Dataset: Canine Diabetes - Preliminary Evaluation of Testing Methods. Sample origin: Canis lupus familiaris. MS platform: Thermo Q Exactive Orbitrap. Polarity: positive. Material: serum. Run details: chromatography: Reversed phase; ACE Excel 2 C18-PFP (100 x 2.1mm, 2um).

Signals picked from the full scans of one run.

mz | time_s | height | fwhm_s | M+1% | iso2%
219.112 | 758 | 3.0e5 | 2 | 13 | -
263.102 | 758 | 2.0e5 | 2 | 15 | -
426.323 | 758 | 2.0e5 | 9 | 54 | -
594.431 | 758 | 2.8e5 | 9 | 62 | -
494.323 | 758 | 8.6e5 | 3 | 25 | 7
89.507 | 758 | 1.2e6 | 3 | - | -
518.323 | 759 | 1.1e6 | 2 | 30 | -
278.638 | 759 | 2.3e5 | 2 | 32 | -
268.226 | 760 | 2.3e5 | 2 | 16 | -
290.208 | 760 | 2.7e5 | 2 | 18 | -
542.323 | 760 | 1.0e6 | 2 | 29 | -
89.008 | 760 | 3.9e5 | 2 | - | -
290.638 | 761 | 2.1e5 | 2 | 34 | -
99.014 | 761 | 1.7e5 | 31 | - | -
499.872 | 761 | 1.9e5 | 9 | 36 | -
180.101 | 761 | 2.6e5 | 2 | 14 | -
89.507 | 762 | 1.2e6 | 2 | - | -
499.371 | 762 | 3.7e5 | 9 | - | -
219.195 | 762 | 1.9e5 | 3 | - | -
89.008 | 762 | 4.1e5 | 2 | - | -
92.503 | 762 | 1.6e5 | 4 | - | -
512.334 | 763 | 3.5e5 | 2 | 27 | -
452.276 | 763 | 3.0e5 | 2 | 31 | -
89.507 | 763 | 1.2e6 | 3 | - | -
518.323 | 763 | 8.9e5 | 3 | - | -
278.638 | 763 | 1.9e5 | 3 | 36 | -
572.417 | 763 | 2.8e5 | 9 | - | -
70.012 | 763 | 2.6e5 | 13 | - | -
92.503 | 763 | 1.7e5 | 2 | - | -
89.008 | 764 | 4.4e5 | 2 | - | -
89.008 | 765 | 3.6e5 | 1 | - | -
544.338 | 765 | 2.6e5 | 4 | - | -
99.014 | 765 | 1.7e5 | 13 | - | -
208.098 | 766 | 8.9e5 | 2 | 22 | -
437.192 | 766 | 4.8e5 | 2 | 30 | -
477.357 | 766 | 2.7e5 | 9 | 21 | -
415.211 | 766 | 1.8e5 | 2 | 29 | -
197.153 | 766 | 1.8e5 | 6 | - | -
432.237 | 766 | 1.6e5 | 2 | 26 | -
299.257 | 766 | 2.9e5 | 2 | 20 | -
281.247 | 766 | 2.5e5 | 2 | 20 | -
91.008 | 766 | 2.0e5 | 39 | - | -
296.138 | 767 | 2.3e5 | 3 | - | -
197.536 | 767 | 1.6e5 | 2 | 29 | -
266.638 | 768 | 8.7e5 | 3 | 35 | -
104.107 | 768 | 6.1e5 | 6 | - | -
274.625 | 768 | 3.4e5 | 3 | 31 | -
276.622 | 768 | 2.0e5 | 3 | 39 | -
275.625 | 768 | 5.5e5 | 3 | 26 | -
516.305 | 768 | 5.7e5 | 3 | 28 | -
89.507 | 769 | 1.4e6 | 2 | - | -
111.051 | 769 | 1.7e5 | 3 | - | -
550.405 | 769 | 2.1e5 | 8 | 22 | -
89.008 | 769 | 4.8e5 | 4 | - | -
89.507 | 769 | 1.2e6 | 1 | - | -
192.103 | 769 | 5.4e5 | 2 | 22 | -
181.988 | 770 | 3.1e5 | 83 | - | -
89.008 | 771 | 4.4e5 | 2 | - | -
227.200 | 771 | 1.9e5 | 3 | - | -
70.012 | 771 | 2.2e5 | 16 | - | -
455.344 | 772 | 1.8e5 | 8 | - | -
528.390 | 772 | 1.6e5 | 8 | - | -
89.507 | 772 | 1.3e6 | 3 | - | -
482.323 | 772 | 2.5e5 | 3 | 30 | -
267.609 | 773 | 2.4e5 | 2 | 25 | -
199.169 | 773 | 1.9e5 | 8 | - | -
110.989 | 773 | 1.8e5 | 6 | - | -
92.503 | 773 | 1.7e5 | 4 | - | -
258.623 | 773 | 2.9e5 | 2 | 29 | -
91.504 | 773 | 1.1e6 | 56 | - | -
89.008 | 773 | 4.9e5 | 3 | - | -
251.163 | 773 | 2.2e5 | 3 | - | -
294.263 | 773 | 2.2e5 | 2 | 19 | -
299.218 | 773 | 2.0e5 | 3 | 18 | -
133.033 | 774 | 3.2e5 | 45 | - | -
165.113 | 774 | 1.6e5 | 99 | - | -
89.008 | 774 | 4.5e5 | 1 | - | -
279.609 | 774 | 4.4e5 | 2 | 30 | -
111.051 | 774 | 1.9e5 | 3 | - | -
278.609 | 774 | 1.8e5 | 2 | 35 | -
270.623 | 775 | 5.8e5 | 2 | 27 | -
89.507 | 775 | 1.3e6 | 3 | - | -
116.524 | 775 | 2.4e5 | 24 | - | -
526.292 | 776 | 5.3e5 | 2 | 29 | 8
89.507 | 776 | 1.2e6 | 1 | - | -
92.503 | 776 | 1.8e5 | 2 | - | -
89.008 | 776 | 4.3e5 | 2 | - | -
546.282 | 777 | 2.1e5 | 4 | 31 | -
110.990 | 777 | 1.8e5 | 9 | - | -
219.137 | 777 | 4.9e5 | 2 | 25 | -
317.268 | 777 | 4.9e5 | 3 | 23 | -
228.124 | 777 | 4.6e5 | 2 | 24 | -
185.153 | 777 | 2.7e5 | 7 | - | -
339.250 | 777 | 2.2e5 | 2 | 22 | -
229.121 | 777 | 1.8e5 | 2 | 33 | -
281.247 | 777 | 6.2e5 | 2 | - | -
255.192 | 777 | 2.4e5 | 2 | - | -
233.210 | 777 | 2.6e5 | 2 | 18 | -
91.008 | 777 | 2.0e5 | 13 | - | -
230.247 | 777 | 1.9e5 | 3 | 16 | -
858.581 | 778 | 2.0e5 | 1 | 45 | -
484.384 | 778 | 1.8e5 | 5 | 31 | -
287.632 | 778 | 1.1e6 | 3 | 30 | -
287.134 | 778 | 4.6e5 | 2 | - | -
289.630 | 778 | 1.1e6 | 3 | 30 | -
290.629 | 778 | 1.9e5 | 3 | 27 | -
184.073 | 779 | 3.5e5 | 3 | - | -
89.008 | 779 | 3.6e5 | 1 | - | -
301.630 | 779 | 7.5e5 | 3 | 38 | -
299.633 | 779 | 6.8e5 | 3 | 34 | -
233.189 | 779 | 3.9e5 | 2 | 19 | -
299.134 | 779 | 2.8e5 | 3 | - | -
566.320 | 780 | 1.4e6 | 3 | 30 | -
89.507 | 780 | 1.0e6 | 2 | - | -
568.338 | 780 | 5.9e5 | 2 | 30 | 10
89.008 | 780 | 4.4e5 | 3 | - | -
277.215 | 780 | 1.9e5 | 2 | 23 | -
440.357 | 780 | 3.1e5 | 5 | 28 | -
118.028 | 780 | 1.6e5 | 49 | - | -
250.118 | 781 | 5.2e5 | 2 | 13 | -
92.503 | 781 | 1.7e5 | 3 | - | -
258.623 | 782 | 1.1e6 | 3 | 28 | -
500.273 | 782 | 4.1e5 | 3 | 27 | -
267.609 | 782 | 1.1e6 | 2 | 24 | -
266.609 | 782 | 5.7e5 | 2 | 24 | -
279.136 | 782 | 2.5e5 | 3 | - | -
259.190 | 782 | 2.5e5 | 2 | 13 | -
266.111 | 782 | 2.2e5 | 2 | - | -
268.607 | 782 | 4.2e5 | 2 | 31 | -
526.292 | 783 | 3.7e5 | 2 | 34 | 8
270.623 | 783 | 5.6e5 | 2 | 30 | -
278.609 | 783 | 2.2e5 | 3 | 37 | -
280.607 | 783 | 2.0e5 | 2 | 20 | -
279.609 | 783 | 5.6e5 | 2 | - | -
396.331 | 783 | 4.3e5 | 5 | 21 | -
89.008 | 784 | 4.3e5 | 4 | - | -
140.068 | 784 | 1.3e6 | 5 | - | -
89.507 | 784 | 1.2e6 | 4 | - | -
91.504 | 784 | 1.1e6 | 8 | - | -
197.189 | 784 | 2.0e5 | 5 | 14 | -
110.989 | 784 | 1.9e5 | 3 | - | -
92.503 | 784 | 1.9e5 | 2 | - | -
82.022 | 784 | 1.8e5 | 7 | - | -
91.008 | 784 | 2.0e5 | 5 | - | -
209.153 | 785 | 8.0e5 | 2 | 15 | -
90.504 | 785 | 2.3e5 | 35 | - | -
357.260 | 785 | 1.7e5 | 5 | 22 | -
352.305 | 786 | 4.6e5 | 6 | 20 | -
335.278 | 786 | 2.4e5 | 6 | 22 | -
568.338 | 786 | 1.2e6 | 2 | 33 | 9
301.630 | 786 | 9.3e5 | 3 | 35 | -
299.633 | 787 | 9.8e5 | 3 | 34 | -
299.134 | 787 | 4.1e5 | 3 | - | -
560.298 | 787 | 5.9e5 | 3 | 52 | -
551.312 | 787 | 4.3e5 | 3 | 63 | -
561.297 | 787 | 3.7e5 | 3 | 35 | -
97.076 | 787 | 2.7e5 | 166 | - | -
84.057 | 787 | 1.7e5 | 1 | - | -
120.025 | 787 | 6.9e5 | 3 | - | -
287.134 | 787 | 9.4e5 | 4 | - | -
548.298 | 787 | 7.9e5 | 3 | 57 | -
539.311 | 787 | 5.9e5 | 3 | 58 | -
547.298 | 787 | 2.6e5 | 3 | 73 | -
121.023 | 787 | 2.5e5 | 4 | - | -
559.299 | 787 | 2.3e5 | 3 | - | -
528.308 | 788 | 5.2e5 | 2 | 36 | 9
290.630 | 788 | 4.1e5 | 4 | 27 | -
286.634 | 788 | 1.6e5 | 4 | - | -
239.127 | 788 | 6.3e5 | 2 | 16 | -
197.153 | 788 | 2.0e5 | 6 | - | -
104.107 | 789 | 7.3e5 | 8 | - | -
89.008 | 789 | 2.7e5 | 2 | - | -
295.189 | 789 | 2.6e5 | 3 | 17 | -
308.279 | 789 | 3.6e5 | 10 | 17 | -
263.200 | 789 | 5.4e5 | 2 | 19 | -
291.252 | 789 | 2.4e5 | 5 | 21 | -
431.314 | 789 | 1.9e5 | 2 | 33 | -
357.260 | 791 | 1.9e5 | 3 | 16 | -
92.503 | 791 | 1.9e5 | 3 | - | -
228.268 | 791 | 5.4e5 | 7 | - | -
89.507 | 791 | 1.2e6 | 1 | - | -
297.242 | 791 | 3.4e5 | 2 | 19 | -
279.231 | 791 | 2.8e5 | 3 | 23 | -
140.068 | 792 | 1.2e6 | 11 | 7 | -
125.986 | 792 | 3.3e5 | 22 | - | -
89.008 | 792 | 5.1e5 | 3 | - | -
102.532 | 792 | 2.5e5 | 23 | - | -
89.507 | 792 | 1.2e6 | 2 | - | -
313.640 | 792 | 1.9e5 | 2 | - | -
304.654 | 792 | 1.7e5 | 2 | 45 | -
92.503 | 792 | 1.6e5 | 2 | - | -
570.354 | 793 | 1.3e6 | 3 | 36 | 7
199.169 | 793 | 3.6e5 | 3 | 14 | -
167.012 | 793 | 1.1e6 | 23 | - | -
94.045 | 794 | 7.5e5 | 23 | - | -
89.008 | 794 | 5.2e5 | 5 | - | -
104.030 | 794 | 4.1e5 | 22 | - | -
313.234 | 794 | 2.8e5 | 6 | 19 | -
396.331 | 794 | 2.3e5 | 3 | 30 | -
124.087 | 795 | 1.0e6 | 15 | - | -
92.503 | 795 | 1.7e5 | 1 | - | -
454.292 | 795 | 8.0e5 | 2 | 24 | 4
89.507 | 795 | 1.3e6 | 3 | - | -
99.014 | 795 | 1.7e5 | 10 | - | -
91.008 | 795 | 2.3e5 | 8 | - | -
110.989 | 795 | 2.1e5 | 6 | - | -
528.307 | 796 | 5.0e5 | 2 | 29 | 11
508.339 | 796 | 3.9e5 | 4 | 29 | -
255.231 | 796 | 8.7e5 | 2 | 15 | -
273.241 | 796 | 2.3e5 | 2 | 18 | -
116.524 | 797 | 2.7e5 | 23 | - | -
91.027 | 797 | 2.1e5 | 15 | - | -
119.013 | 797 | 1.7e5 | 13 | - | -
109.023 | 797 | 7.8e5 | 24 | - | -
92.503 | 797 | 2.1e5 | 8 | - | -
165.113 | 797 | 1.9e5 | 24 | - | -
89.008 | 798 | 5.2e5 | 1 | - | -
110.989 | 798 | 2.2e5 | 3 | - | -
181.988 | 798 | 3.4e5 | 23 | - | -
352.305 | 798 | 2.6e5 | 3 | 24 | -
110.522 | 799 | 1.1e6 | 24 | - | -
302.304 | 799 | 7.4e5 | 3 | 21 | -
89.008 | 799 | 5.0e5 | 3 | - | -
89.507 | 800 | 1.3e6 | 3 | - | -
546.354 | 800 | 1.0e6 | 3 | 30 | 6
110.990 | 800 | 2.1e5 | 5 | - | -
313.640 | 800 | 5.0e5 | 3 | 30 | -
304.654 | 800 | 3.2e5 | 2 | 37 | -
312.640 | 800 | 1.9e5 | 2 | 32 | -
314.638 | 800 | 1.8e5 | 2 | 42 | -
592.336 | 801 | 3.0e5 | 2 | 34 | -
313.234 | 801 | 2.0e5 | 4 | 19 | -
308.279 | 801 | 2.6e5 | 3 | 18 | -
267.171 | 801 | 2.4e5 | 2 | 15 | -
89.507 | 801 | 1.0e6 | 1 | - | -
89.008 | 801 | 4.9e5 | 1 | - | -
318.657 | 802 | 2.1e5 | 4 | - | -
288.159 | 802 | 1.1e6 | 3 | 31 | -
89.507 | 802 | 1.1e6 | 1 | - | -
296.146 | 802 | 6.9e5 | 3 | 31 | -
298.143 | 802 | 6.6e5 | 3 | 35 | -
317.659 | 802 | 5.9e5 | 3 | 36 | -
184.073 | 802 | 3.0e5 | 3 | - | -
267.646 | 802 | 2.8e5 | 3 | 34 | -
991.672 | 802 | 2.5e5 | 2 | 54 | 20
528.307 | 802 | 2.0e5 | 2 | 26 | -
295.647 | 802 | 3.7e5 | 3 | - | -
504.307 | 802 | 3.0e5 | 2 | 29 | -
84.064 | 803 | 5.7e5 | 13 | - | -
370.294 | 803 | 2.7e5 | 3 | 24 | -
200.200 | 803 | 1.7e5 | 2 | - | -
167.070 | 804 | 1.1e6 | 2 | 10 | -
89.507 | 804 | 1.2e6 | 2 | - | -
92.503 | 804 | 2.1e5 | 2 | - | -
167.998 | 804 | 1.8e5 | 78 | - | -
295.226 | 804 | 2.7e5 | 2 | 21 | -
91.008 | 804 | 2.1e5 | 3 | - | -
111.051 | 805 | 2.2e5 | 18 | - | -
140.068 | 805 | 9.6e5 | 8 | 6 | -
396.331 | 806 | 2.0e5 | 3 | - | -
92.503 | 806 | 1.8e5 | 3 | - | -
276.122 | 806 | 2.1e5 | 3 | 31 | -
297.633 | 806 | 1.6e5 | 2 | - | -
296.635 | 807 | 4.0e5 | 2 | - | -
267.136 | 807 | 2.3e5 | 2 | 24 | -
476.274 | 807 | 1.7e5 | 3 | 38 | -
110.988 | 807 | 2.1e5 | 4 | - | -
124.087 | 807 | 1.1e6 | 8 | - | -
480.307 | 808 | 8.1e5 | 3 | 26 | 6
292.654 | 808 | 3.7e5 | 3 | 35 | -
568.336 | 808 | 3.3e5 | 3 | 36 | -
302.638 | 808 | 2.5e5 | 3 | 39 | -
301.640 | 808 | 5.9e5 | 3 | 40 | -
300.641 | 808 | 2.1e5 | 3 | 41 | -
108.023 | 808 | 1.8e5 | 23 | - | -
89.507 | 809 | 1.3e6 | 6 | - | -
118.028 | 809 | 2.2e5 | 24 | - | -
92.503 | 809 | 1.9e5 | 4 | - | -
91.008 | 809 | 2.3e5 | 7 | - | -
528.307 | 809 | 2.2e5 | 2 | 35 | -
111.051 | 809 | 2.2e5 | 4 | - | -
99.014 | 809 | 1.7e5 | 3 | - | -
195.993 | 810 | 6.1e5 | 151 | - | -
89.008 | 810 | 5.7e5 | 8 | - | -
352.305 | 810 | 8.7e5 | 2 | 21 | -
357.260 | 810 | 4.0e5 | 2 | 22 | -
335.278 | 810 | 3.7e5 | 2 | 25 | -
572.333 | 810 | 2.5e5 | 3 | 33 | -
214.252 | 810 | 8.0e5 | 3 | 15 | -
279.231 | 811 | 2.3e5 | 3 | 25 | -
94.045 | 811 | 3.5e5 | 6 | - | -
125.529 | 811 | 1.9e5 | 27 | - | -
167.033 | 812 | 2.3e5 | 2 | - | -
104.107 | 812 | 6.6e5 | 7 | 7 | -
149.023 | 812 | 2.6e5 | 2 | 7 | -
267.646 | 812 | 7.7e5 | 5 | 26 | -
279.158 | 812 | 4.1e5 | 2 | - | -
298.645 | 812 | 3.3e5 | 6 | - | -
316.160 | 813 | 1.6e5 | 4 | - | -
523.299 | 813 | 4.7e5 | 3 | 58 | -
515.814 | 813 | 3.5e5 | 4 | 38 | -
121.023 | 813 | 3.1e5 | 4 | - | -
522.799 | 813 | 2.6e5 | 3 | - | -
772.962 | 813 | 2.2e5 | 2 | 55 | -
291.252 | 813 | 5.2e5 | 2 | 21 | -
307.650 | 813 | 2.8e5 | 3 | 51 | -
313.234 | 813 | 2.7e5 | 3 | 25 | -
318.657 | 813 | 1.2e6 | 5 | 37 | -
298.143 | 813 | 8.9e5 | 6 | - | -
295.647 | 813 | 7.0e5 | 5 | - | -
308.278 | 813 | 6.3e5 | 3 | - | -
316.659 | 813 | 3.7e5 | 4 | 36 | -
308.672 | 813 | 2.0e5 | 4 | - | -
515.311 | 813 | 6.8e5 | 3 | 20 | -
84.057 | 813 | 2.4e5 | 3 | - | -
304.653 | 813 | 2.3e5 | 3 | 34 | -
478.328 | 813 | 2.0e5 | 3 | - | -
307.149 | 814 | 7.7e5 | 3 | - | -
771.967 | 814 | 3.2e5 | 2 | 83 | -
276.652 | 814 | 3.2e5 | 3 | - | -
306.652 | 814 | 5.8e5 | 3 | - | -
297.165 | 814 | 4.9e5 | 3 | 42 | -
120.025 | 814 | 7.9e5 | 4 | - | -
184.073 | 814 | 1.7e5 | 4 | - | -
570.354 | 814 | 5.4e5 | 3 | 35 | -
290.638 | 815 | 2.2e5 | 2 | 38 | -
289.641 | 815 | 5.2e5 | 3 | 30 | -
288.641 | 815 | 2.0e5 | 3 | 35 | -
81.520 | 816 | 8.5e5 | 3 | - | -
199.169 | 816 | 5.6e5 | 3 | 15 | -
280.654 | 816 | 2.2e5 | 3 | 39 | -
92.503 | 816 | 1.6e5 | 1 | - | -
421.231 | 816 | 1.1e6 | 2 | 20 | 3
530.323 | 816 | 1.0e6 | 2 | 31 | 7
279.231 | 816 | 2.5e5 | 2 | 20 | -
444.307 | 816 | 1.8e5 | 2 | - | -
89.008 | 817 | 4.6e5 | 3 | - | -
92.503 | 817 | 1.7e5 | 1 | - | -
81.520 | 817 | 1.1e6 | 2 | - | -
247.226 | 818 | 3.2e5 | 2 | 15 | -
92.503 | 818 | 2.1e5 | 1 | - | -
280.144 | 818 | 2.0e5 | 3 | - | -
89.507 | 818 | 1.1e6 | 5 | - | -
89.008 | 818 | 5.2e5 | 1 | - | -
289.130 | 818 | 3.5e5 | 3 | 26 | -
269.208 | 818 | 2.4e5 | 2 | 15 | -
268.617 | 818 | 1.8e5 | 2 | - | -
108.023 | 818 | 1.7e5 | 53 | - | -
91.008 | 819 | 2.6e5 | 7 | - | -
110.990 | 819 | 2.2e5 | 5 | - | -
167.012 | 819 | 6.0e5 | 10 | 6 | -
89.008 | 819 | 4.6e5 | 1 | - | -
94.045 | 819 | 4.2e5 | 10 | - | -
89.507 | 819 | 1.0e6 | 1 | - | -
125.986 | 819 | 1.7e5 | 9 | - | -
104.030 | 820 | 2.6e5 | 11 | - | -
97.514 | 820 | 1.9e5 | 52 | - | -
81.520 | 820 | 1.2e6 | 3 | - | -
111.051 | 820 | 2.3e5 | 9 | - | -
92.503 | 820 | 1.9e5 | 4 | - | -
140.068 | 820 | 6.2e5 | 5 | 7 | -
223.988 | 820 | 3.9e5 | 217 | - | -
170.096 | 821 | 5.6e5 | 2 | 19 | -
110.989 | 821 | 2.2e5 | 3 | - | -
314.648 | 821 | 1.9e5 | 3 | 38 | -
546.353 | 821 | 3.8e5 | 4 | 38 | 4
804.550 | 821 | 2.3e5 | 7 | 52 | -
594.351 | 822 | 1.7e5 | 2 | 33 | -
281.247 | 822 | 1.2e6 | 2 | 21 | 1
89.507 | 822 | 1.0e6 | 1 | - | -
299.257 | 822 | 8.1e5 | 2 | 20 | -
91.008 | 822 | 2.1e5 | 3 | - | -
81.520 | 822 | 1.1e6 | 1 | - | -
89.008 | 823 | 5.2e5 | 3 | - | -
81.520 | 823 | 1.0e6 | 1 | - | -
530.323 | 824 | 5.5e5 | 2 | 33 | 8
121.023 | 824 | 1.9e5 | 5 | - | -
550.314 | 824 | 5.4e5 | 3 | 62 | -
291.139 | 824 | 4.2e5 | 4 | - | -
301.167 | 824 | 3.0e5 | 4 | 36 | -
113.071 | 824 | 1.9e5 | 1 | - | -
91.008 | 824 | 1.9e5 | 2 | - | -
549.313 | 825 | 1.8e5 | 2 | - | -
104.107 | 825 | 7.3e5 | 5 | 6 | -
288.142 | 825 | 6.7e5 | 4 | - | -
120.025 | 825 | 5.2e5 | 4 | - | -
288.640 | 825 | 1.4e6 | 5 | 31 | -
290.638 | 825 | 1.3e6 | 4 | - | -
311.151 | 825 | 7.4e5 | 4 | 35 | -
545.339 | 825 | 6.7e5 | 6 | - | -
291.637 | 825 | 2.5e5 | 4 | 25 | -
541.327 | 825 | 1.9e5 | 3 | 59 | -
551.813 | 825 | 1.8e5 | 2 | 54 | -
480.307 | 826 | 1.6e5 | 3 | 35 | -
89.008 | 826 | 4.2e5 | 1 | - | -
111.051 | 827 | 2.3e5 | 6 | - | -
279.101 | 827 | 3.6e5 | 2 | 22 | -
81.520 | 828 | 1.1e6 | 9 | - | -
89.507 | 828 | 1.0e6 | 3 | - | -
89.008 | 828 | 5.3e5 | 3 | - | -
